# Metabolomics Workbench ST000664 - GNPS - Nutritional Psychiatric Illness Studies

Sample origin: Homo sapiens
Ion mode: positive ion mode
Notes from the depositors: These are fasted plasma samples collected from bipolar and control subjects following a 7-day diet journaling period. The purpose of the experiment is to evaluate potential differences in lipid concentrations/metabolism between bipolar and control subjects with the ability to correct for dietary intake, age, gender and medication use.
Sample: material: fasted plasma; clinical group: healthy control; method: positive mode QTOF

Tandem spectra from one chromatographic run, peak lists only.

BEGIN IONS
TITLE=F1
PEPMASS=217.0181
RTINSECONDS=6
54.982 6
56.963 4
97.985 5
98.969 100
99.040 4
111.038 4
129.059 4
130.899 5
155.063 11
156.967 4
157.008 20
158.002 54
173.070 8
175.016 5
175.969 3
176.011 8
END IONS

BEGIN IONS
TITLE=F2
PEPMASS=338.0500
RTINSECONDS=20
71.034 19
73.031 4
88.059 19
177.032 100
179.029 97
232.030 7
285.027 13
END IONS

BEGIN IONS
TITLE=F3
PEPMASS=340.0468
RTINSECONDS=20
71.039 11
73.036 7
88.064 11
90.062 6
139.111 4
149.024 3
157.120 5
177.044 34
179.039 100
181.037 37
232.042 5
285.040 3
287.044 12
END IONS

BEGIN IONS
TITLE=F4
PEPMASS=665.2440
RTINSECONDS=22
188.069 3
232.083 1
233.091 3
256.098 2
257.091 2
269.129 1
270.110 4
291.097 2
297.121 2
298.105 4
299.140 3
315.096 11
315.133 31
333.107 14
341.109 2
343.005 2
345.004 3
425.139 3
443.146 20
451.007 2
461.155 7
467.209 3
504.013 2
511.195 6
528.209 6
529.205 23
530.188 4
547.220 4
569.200 4
587.211 18
605.236 5
627.212 2
629.221 15
647.230 29
648.229 2
665.244 100
END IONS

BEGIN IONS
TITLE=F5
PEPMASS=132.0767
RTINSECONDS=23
58.066 5
69.070 14
86.057 4
86.093 100
87.051 11
90.051 100
114.050 4
END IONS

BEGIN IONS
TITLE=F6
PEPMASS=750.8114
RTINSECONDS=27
112.895 15
136.940 17
138.939 4
176.872 4
178.872 4
218.943 14
234.917 23
236.919 6
276.903 21
292.875 100
300.948 17
308.854 18
310.847 5
316.920 40
332.886 10
358.850 8
374.869 9
390.851 11
398.921 9
414.905 7
456.869 7
456.894 14
472.856 82
488.822 43
496.893 6
554.713 3
554.795 6
554.859 39
570.835 69
578.924 11
596.876 3
652.757 9
652.795 9
652.839 62
652.901 3
750.813 67
END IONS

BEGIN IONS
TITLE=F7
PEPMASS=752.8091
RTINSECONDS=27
136.939 18
218.943 11
234.912 20
276.904 8
278.896 13
292.877 29
294.873 71
294.930 27
308.855 10
310.847 21
316.917 27
332.901 10
376.929 10
392.861 10
392.903 96
458.708 9
458.878 9
472.863 21
474.846 36
474.909 18
490.812 14
512.872 11
554.828 16
556.852 19
556.892 15
556.914 21
556.992 10
570.834 30
572.833 53
572.883 15
572.905 10
594.874 15
654.828 72
654.880 35
692.760 15
752.808 100
END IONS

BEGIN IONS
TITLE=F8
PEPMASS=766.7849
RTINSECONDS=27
112.897 8
136.942 11
138.940 3
218.939 8
234.918 14
236.911 4
276.904 5
292.877 69
300.951 5
308.851 31
316.918 32
332.895 13
340.875 5
390.846 8
398.926 7
414.897 9
472.853 33
473.046 12
488.831 47
496.887 6
504.775 3
504.801 10
508.808 4
512.859 4
570.830 47
586.800 35
586.828 9
594.879 8
602.781 9
610.841 5
668.757 4
668.805 44
668.896 4
684.776 4
706.845 4
766.788 100
END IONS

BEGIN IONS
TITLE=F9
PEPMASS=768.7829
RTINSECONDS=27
114.896 13
218.939 10
234.918 29
292.875 37
294.872 60
294.928 9
308.849 10
310.850 27
316.921 25
318.923 8
332.897 15
392.843 13
392.904 88
414.907 10
472.857 15
474.821 14
474.846 30
474.861 11
488.823 22
490.824 57
490.867 20
498.918 16
570.823 30
572.825 43
572.868 37
588.797 85
588.857 28
604.770 8
610.814 8
668.818 8
670.797 20
670.818 26
670.864 49
708.738 25
738.775 9
768.787 100
END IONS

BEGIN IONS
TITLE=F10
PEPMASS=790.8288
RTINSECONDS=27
136.941 21
218.942 30
234.916 42
300.952 12
316.919 87
332.895 50
398.897 3
398.926 13
414.896 45
430.873 4
496.900 62
512.872 62
512.946 4
528.832 5
528.861 5
594.874 84
610.850 63
610.912 3
626.822 7
692.855 40
730.769 3
790.827 100
END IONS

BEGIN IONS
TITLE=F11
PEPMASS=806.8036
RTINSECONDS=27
136.940 13
218.939 8
234.914 38
316.921 38
332.893 80
414.894 29
430.869 19
512.872 72
528.846 39
528.879 4
610.851 100
626.823 45
686.761 5
708.831 32
708.886 5
724.870 3
746.776 12
806.799 76
END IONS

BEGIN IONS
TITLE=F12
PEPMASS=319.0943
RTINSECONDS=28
94.932 7
136.939 61
138.938 100
176.934 4
218.943 27
220.902 4
220.942 52
221.031 4
234.917 8
236.916 28
274.912 12
319.096 74
END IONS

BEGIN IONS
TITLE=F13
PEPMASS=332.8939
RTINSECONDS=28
136.941 100
234.917 68
332.894 16
END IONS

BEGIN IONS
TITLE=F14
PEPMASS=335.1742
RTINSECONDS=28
94.930 8
136.940 77
138.938 82
176.876 15
192.908 7
234.917 40
236.915 100
290.879 9
335.171 27
END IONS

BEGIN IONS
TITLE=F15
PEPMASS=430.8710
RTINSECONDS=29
136.940 62
234.916 100
332.893 60
430.866 5
END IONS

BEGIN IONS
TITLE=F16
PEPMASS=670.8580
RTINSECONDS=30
176.872 22
234.918 17
294.929 57
310.847 19
316.927 4
318.919 8
332.891 6
392.820 4
392.907 78
392.925 25
421.120 9
425.131 23
425.147 41
474.911 14
572.836 31
572.870 10
572.900 52
610.768 100
626.968 5
670.849 54
END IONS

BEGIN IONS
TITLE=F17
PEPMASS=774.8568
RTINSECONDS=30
176.872 14
316.915 82
496.914 23
514.773 93
578.895 99
594.875 100
774.855 57
END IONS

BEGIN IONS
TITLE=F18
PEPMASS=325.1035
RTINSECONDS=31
80.051 2
82.067 2
91.056 2
119.089 1
136.942 2
153.054 2
154.062 2
160.076 6
160.901 9
172.071 9
180.135 3
184.076 12
196.066 2
239.125 4
243.018 6
251.120 2
253.128 9
264.938 3
279.149 8
307.184 25
308.227 15
325.105 100
END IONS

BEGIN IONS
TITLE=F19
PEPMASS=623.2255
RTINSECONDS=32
195.035 2
195.055 1
209.201 3
219.175 3
220.177 1
237.083 11
299.142 1
325.094 10
337.087 3
337.104 2
339.002 1
387.184 1
388.194 1
409.158 2
409.184 1
415.212 1
425.134 8
425.150 3
426.131 3
427.135 6
429.151 1
453.176 2
490.926 1
540.999 2
562.892 1
563.049 1
621.352 1
623.221 100
END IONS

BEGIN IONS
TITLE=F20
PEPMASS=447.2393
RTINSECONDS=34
59.063 32
60.065 5
195.038 2
371.070 1
429.330 3
430.193 4
447.239 100
END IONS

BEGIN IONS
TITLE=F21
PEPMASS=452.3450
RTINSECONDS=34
133.085 19
133.104 10
173.126 7
177.105 12
181.127 11
185.136 26
201.129 12
239.152 66
239.165 14
257.192 7
265.194 23
273.195 9
283.209 28
297.222 10
353.288 16
369.126 5
371.285 5
381.276 59
389.296 5
389.311 16
391.982 22
392.122 11
393.078 22
399.263 17
399.289 55
417.268 11
417.298 81
417.324 15
434.316 12
435.150 6
435.177 29
435.216 17
435.272 87
435.306 100
435.375 35
452.343 35
END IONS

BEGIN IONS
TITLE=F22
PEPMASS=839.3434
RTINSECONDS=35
425.136 30
453.167 100
839.337 12
END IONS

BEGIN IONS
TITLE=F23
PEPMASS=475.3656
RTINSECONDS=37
59.062 100
60.065 17
88.076 4
100.113 8
302.186 3
376.258 67
387.176 3
475.362 78
END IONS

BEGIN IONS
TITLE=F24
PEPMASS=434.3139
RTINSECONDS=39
59.063 4
107.086 4
119.085 41
120.089 26
121.092 7
135.080 16
136.083 12
137.086 5
282.142 5
283.143 7
416.214 3
417.217 100
434.309 28
END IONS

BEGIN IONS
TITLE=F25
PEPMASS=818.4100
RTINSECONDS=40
119.085 11
281.138 6
387.179 29
404.206 15
415.210 100
432.236 49
818.408 21
END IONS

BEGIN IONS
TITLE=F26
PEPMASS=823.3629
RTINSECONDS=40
409.159 29
437.191 100
453.166 4
823.359 23
END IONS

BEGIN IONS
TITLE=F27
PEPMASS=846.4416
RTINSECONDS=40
119.085 11
135.080 3
281.138 7
415.210 100
432.237 42
846.441 16
END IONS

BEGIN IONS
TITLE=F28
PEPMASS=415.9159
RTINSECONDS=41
91.054 3
119.085 100
120.088 37
135.079 7
END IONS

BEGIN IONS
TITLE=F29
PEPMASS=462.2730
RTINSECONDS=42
119.084 26
120.089 16
121.093 3
135.080 8
136.082 5
137.086 3
194.118 5
224.101 3
271.212 3
282.143 3
283.148 3
341.023 2
416.210 8
417.217 53
429.094 2
445.126 3
445.212 6
462.273 100
END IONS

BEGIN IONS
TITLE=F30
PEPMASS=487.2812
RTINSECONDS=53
59.063 22
73.074 1
119.083 1
195.039 1
217.014 1
281.249 2
427.013 3
427.214 2
451.347 3
452.309 1
452.334 2
469.337 3
485.773 2
487.279 100
END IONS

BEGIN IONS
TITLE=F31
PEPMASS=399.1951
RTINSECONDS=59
83.051 3
119.085 23
135.080 5
175.013 3
183.115 5
199.073 4
227.045 11
256.964 10
287.069 18
299.164 8
338.966 19
343.131 100
356.979 5
381.339 4
399.192 73
END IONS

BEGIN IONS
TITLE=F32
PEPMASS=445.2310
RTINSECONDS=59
59.064 100
119.086 5
195.039 18
325.189 32
343.131 32
344.129 32
392.319 26
END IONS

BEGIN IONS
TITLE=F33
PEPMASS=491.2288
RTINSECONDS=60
59.063 24
195.038 3
219.211 1
368.997 1
377.270 2
386.920 2
386.993 1
403.365 6
419.332 1
431.238 11
435.224 2
455.353 3
473.360 3
473.371 2
491.231 100
END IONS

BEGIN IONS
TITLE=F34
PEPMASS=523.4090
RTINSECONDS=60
59.064 14
105.068 13
106.073 5
119.048 4
195.034 3
230.244 3
266.106 7
337.016 9
338.029 4
355.206 8
385.284 7
385.301 14
386.175 7
393.087 17
394.091 25
443.325 6
449.147 21
450.151 100
463.227 3
463.300 6
488.370 6
506.222 68
506.348 8
523.414 48
END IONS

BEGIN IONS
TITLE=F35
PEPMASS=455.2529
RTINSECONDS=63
59.063 43
455.254 100
END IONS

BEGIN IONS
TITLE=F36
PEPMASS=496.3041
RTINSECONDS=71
59.061 4
83.083 3
86.094 5
100.113 71
104.105 16
119.083 9
119.095 3
171.110 5
184.070 34
185.077 19
186.078 10
195.023 4
197.199 8
223.178 6
263.126 91
283.175 25
397.200 100
415.371 13
425.343 11
443.354 29
461.315 4
461.354 8
478.324 12
479.370 8
479.392 4
END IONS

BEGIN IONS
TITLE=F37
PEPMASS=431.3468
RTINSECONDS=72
59.063 65
116.966 12
134.982 5
149.096 3
152.996 5
195.036 36
237.082 60
263.129 2
413.339 7
414.284 3
431.345 100
END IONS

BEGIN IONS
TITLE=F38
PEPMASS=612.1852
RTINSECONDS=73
223.050 9
271.206 5
279.116 25
335.180 14
407.015 4
483.035 7
539.093 31
565.150 4
595.160 100
612.189 53
END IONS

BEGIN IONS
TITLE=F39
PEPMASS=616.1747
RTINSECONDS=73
133.088 1
498.147 3
556.258 1
556.330 2
557.148 2
557.169 11
591.791 2
614.222 1
616.173 100
END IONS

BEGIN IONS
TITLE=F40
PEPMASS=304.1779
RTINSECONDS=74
69.036 7
107.050 6
113.060 100
135.082 13
287.147 21
287.163 4
287.221 3
END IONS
